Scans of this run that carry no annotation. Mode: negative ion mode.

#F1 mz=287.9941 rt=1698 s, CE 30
{"mz": [59.0137,64.0924,227.9737,272.7833], "intensity": [100,11,17,13]}

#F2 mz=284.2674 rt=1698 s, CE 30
{"mz": [59.0139,262.2488,275.2847,281.3205,284.2666], "intensity": [15,10,10,9,100]}

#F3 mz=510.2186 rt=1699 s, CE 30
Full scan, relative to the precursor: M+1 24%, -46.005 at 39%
{"mz": [58.9901,61.9884,80.8402,81.8593,138.6479,235.7082,465.1990], "intensity": [24,100,25,21,21,21,23]}

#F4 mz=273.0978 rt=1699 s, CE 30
{"mz": [54.9355,59.0139,87.0090,213.0770,273.0999], "intensity": [32,96,39,100,74]}

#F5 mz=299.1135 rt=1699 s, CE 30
{"mz": [57.0346,59.0138,87.0089,217.0027], "intensity": [12,23,17,100]}

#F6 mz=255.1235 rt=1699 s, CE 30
{"mz": [75.2062], "intensity": [100]}

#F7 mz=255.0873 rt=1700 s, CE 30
{"mz": [255.1251,255.1627,255.1971,255.2324,255.2594], "intensity": [2,2,12,100,1]}

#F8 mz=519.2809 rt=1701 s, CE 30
{"mz": [59.0138,114.8734,138.5281,142.6645,467.0682], "intensity": [100,68,62,69,75]}

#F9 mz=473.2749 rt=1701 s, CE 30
{"mz": [59.0139,78.0354,92.3296,459.3409], "intensity": [100,34,41,36]}

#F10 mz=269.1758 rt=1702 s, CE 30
{"mz": [54.9244,269.1791], "intensity": [47,100]}

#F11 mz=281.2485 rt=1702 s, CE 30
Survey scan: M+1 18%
{"mz": [58.7703,76.3124,92.0037,98.2270,149.2563,179.4573,186.6063,281.2486], "intensity": [1,1,1,1,1,1,1,100]}

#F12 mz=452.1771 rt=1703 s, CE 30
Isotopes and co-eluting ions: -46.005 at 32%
{"mz": [61.9883,210.8180,284.2401,409.9620], "intensity": [100,16,22,18]}

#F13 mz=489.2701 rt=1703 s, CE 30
{"mz": [59.0138,123.9492,252.8830], "intensity": [100,46,41]}

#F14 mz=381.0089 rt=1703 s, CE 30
{"mz": [61.9883,159.8418,212.9172,217.0028,314.6856], "intensity": [35,19,17,100,19]}

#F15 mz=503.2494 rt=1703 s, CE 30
{"mz": [59.0139,61.9379,61.9882,100.9341,323.9359], "intensity": [97,53,100,72,54]}

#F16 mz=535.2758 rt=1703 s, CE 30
{"mz": [59.0136,61.9882,158.9748,167.1983,192.1909,355.9541], "intensity": [86,100,86,80,81,85]}

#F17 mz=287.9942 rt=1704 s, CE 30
{"mz": [59.0138,84.9250,161.1575,227.9742], "intensity": [100,10,10,18]}

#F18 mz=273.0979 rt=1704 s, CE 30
{"mz": [59.0139,87.0090,213.0777,273.1011], "intensity": [89,34,100,53]}

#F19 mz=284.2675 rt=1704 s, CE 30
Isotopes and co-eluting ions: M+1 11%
{"mz": [62.4476,117.8307,127.4600,169.2505,169.2704,284.2676], "intensity": [11,9,10,9,11,100]}

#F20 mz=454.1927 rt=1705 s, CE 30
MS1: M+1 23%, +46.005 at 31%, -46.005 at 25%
{"mz": [61.9883,127.9958,266.1367,362.9995], "intensity": [100,25,21,23]}

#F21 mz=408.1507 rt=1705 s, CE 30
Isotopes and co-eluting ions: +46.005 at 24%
{"mz": [51.0746,55.9003,61.9883,77.0173,112.1260,198.9687,272.2628], "intensity": [28,28,100,27,28,28,27]}

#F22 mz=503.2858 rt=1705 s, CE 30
{"mz": [59.0138,87.0087,100.9332,163.1765,337.7700,430.7097,489.1639], "intensity": [85,100,92,56,66,63,55]}

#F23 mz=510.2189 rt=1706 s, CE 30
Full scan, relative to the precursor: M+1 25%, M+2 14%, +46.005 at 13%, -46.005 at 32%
{"mz": [54.2063,61.9883,63.6266,89.1371,123.6622,274.1658,409.9929], "intensity": [20,100,20,24,24,23,21]}

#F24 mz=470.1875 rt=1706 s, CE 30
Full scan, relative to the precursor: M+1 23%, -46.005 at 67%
{"mz": [61.9883,69.5166,76.1954,101.4847,141.2586,165.0114], "intensity": [100,22,23,20,25,24]}

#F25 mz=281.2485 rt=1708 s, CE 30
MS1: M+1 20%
{"mz": [52.1583,57.3962,68.0717,168.6971,281.2487], "intensity": [1,1,1,1,100]}

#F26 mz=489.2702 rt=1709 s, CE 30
{"mz": [59.0140,62.8700,69.5119,71.3909,71.5256,72.4927,81.0451,87.6121,481.1449], "intensity": [100,47,46,51,43,52,52,48,53]}

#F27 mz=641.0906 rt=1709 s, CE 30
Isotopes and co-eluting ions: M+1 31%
{"mz": [73.7454,78.1792,94.9967,158.9763,173.0257,364.5663], "intensity": [57,52,61,73,100,61]}

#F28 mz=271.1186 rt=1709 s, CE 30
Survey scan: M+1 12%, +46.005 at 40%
{"mz": [84.9129,139.9566,155.9841,165.1403,271.1204], "intensity": [39,33,35,33,100]}

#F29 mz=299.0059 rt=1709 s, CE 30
{"mz": [59.0137,87.0091,174.9936,217.0027], "intensity": [15,15,12,100]}

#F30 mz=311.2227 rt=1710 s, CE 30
{"mz": [311.2232,311.2615], "intensity": [100,66]}

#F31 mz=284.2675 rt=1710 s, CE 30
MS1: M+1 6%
{"mz": [53.1541,56.7339,59.0139,63.4209,63.6084,68.4824,138.3680,172.0079,192.3246,284.2683], "intensity": [9,8,12,10,8,12,9,10,10,100]}

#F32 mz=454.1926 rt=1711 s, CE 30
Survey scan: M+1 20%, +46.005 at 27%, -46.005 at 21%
{"mz": [61.9882,84.1570,139.6068,197.6881,266.3767,285.4897], "intensity": [100,17,17,19,19,18]}

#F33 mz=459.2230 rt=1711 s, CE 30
{"mz": [54.8932,59.0140,95.9293,112.9858,240.8177,459.2285], "intensity": [55,100,52,54,56,72]}

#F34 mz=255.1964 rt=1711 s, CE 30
{"mz": [160.1311,255.1976], "intensity": [11,100]}

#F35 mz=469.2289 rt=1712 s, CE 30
{"mz": [61.9884,70.6963,79.1535,93.5703,96.5653,97.9069,131.5583,153.6590,185.7274], "intensity": [100,46,31,34,31,35,34,35,36]}

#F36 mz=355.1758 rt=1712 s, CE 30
{"mz": [58.8680,59.0139,86.3238,202.6174,288.9865,355.1787], "intensity": [78,81,80,78,88,100]}

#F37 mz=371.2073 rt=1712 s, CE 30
{"mz": [59.0138,77.0700,101.0250,172.0636,371.2107], "intensity": [100,32,35,39,52]}

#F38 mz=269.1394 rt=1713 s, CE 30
{"mz": [154.9568], "intensity": [100]}

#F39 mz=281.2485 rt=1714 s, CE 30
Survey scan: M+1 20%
{"mz": [84.0493,102.0627,191.0523,281.2485], "intensity": [2,1,2,100]}

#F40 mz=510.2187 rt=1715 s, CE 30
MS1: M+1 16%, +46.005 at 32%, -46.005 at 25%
{"mz": [59.6415,61.9884,70.3402,89.2219,104.1709,156.5439,160.6240,428.5850], "intensity": [23,100,22,23,23,24,28,28]}

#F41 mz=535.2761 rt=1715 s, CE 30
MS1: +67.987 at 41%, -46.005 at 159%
{"mz": [61.9886,131.6364,151.2821,270.2920,331.1813], "intensity": [100,65,66,66,67]}

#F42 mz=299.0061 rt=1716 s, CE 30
{"mz": [59.0140,87.0090,142.9270,217.0029], "intensity": [23,15,9,100]}

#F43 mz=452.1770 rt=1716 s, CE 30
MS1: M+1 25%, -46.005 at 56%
{"mz": [61.9884,70.8529,82.7638,85.4127,102.2614,161.5677,294.5066], "intensity": [100,17,17,17,21,20,19]}

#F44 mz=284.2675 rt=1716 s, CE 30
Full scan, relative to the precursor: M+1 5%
{"mz": [82.7258,85.5730,109.2325,145.0250,284.2676], "intensity": [8,8,8,9,100]}

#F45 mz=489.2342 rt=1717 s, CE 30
{"mz": [59.0138,61.9886,78.9904,100.9333,102.9258,158.9755,200.1857], "intensity": [100,62,43,58,40,54,47]}

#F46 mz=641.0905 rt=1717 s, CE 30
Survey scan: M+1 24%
{"mz": [94.9974,100.9340,158.9751,337.1737], "intensity": [48,100,50,41]}

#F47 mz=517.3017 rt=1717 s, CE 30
{"mz": [59.0136,61.9880,100.9333,205.1895,258.0908,327.2917], "intensity": [86,100,73,72,78,82]}

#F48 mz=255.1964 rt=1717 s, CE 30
{"mz": [255.1235,255.1621,255.1973,255.2325,255.2596], "intensity": [2,2,11,100,2]}

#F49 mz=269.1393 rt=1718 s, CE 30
{"mz": [72.9930], "intensity": [100]}

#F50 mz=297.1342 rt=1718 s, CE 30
{"mz": [293.6817], "intensity": [100]}

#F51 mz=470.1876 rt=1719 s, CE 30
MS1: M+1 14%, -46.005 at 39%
{"mz": [61.9884,79.5718,84.3332,91.0369,95.5304,151.5139,329.0562], "intensity": [100,25,29,26,25,33,31]}

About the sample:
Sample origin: Caenorhabditis elegans
MS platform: Thermo Orbitrap ID-X Tribrid
Genotype: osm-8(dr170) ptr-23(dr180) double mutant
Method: negative mode lipidomics, C18
Material: whole worms (day 1 adults)
Time: day 1 adult
Medium: NGM plates with OP50, 51 mM NaCl
This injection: sample source: C.Elegans tissue
Study: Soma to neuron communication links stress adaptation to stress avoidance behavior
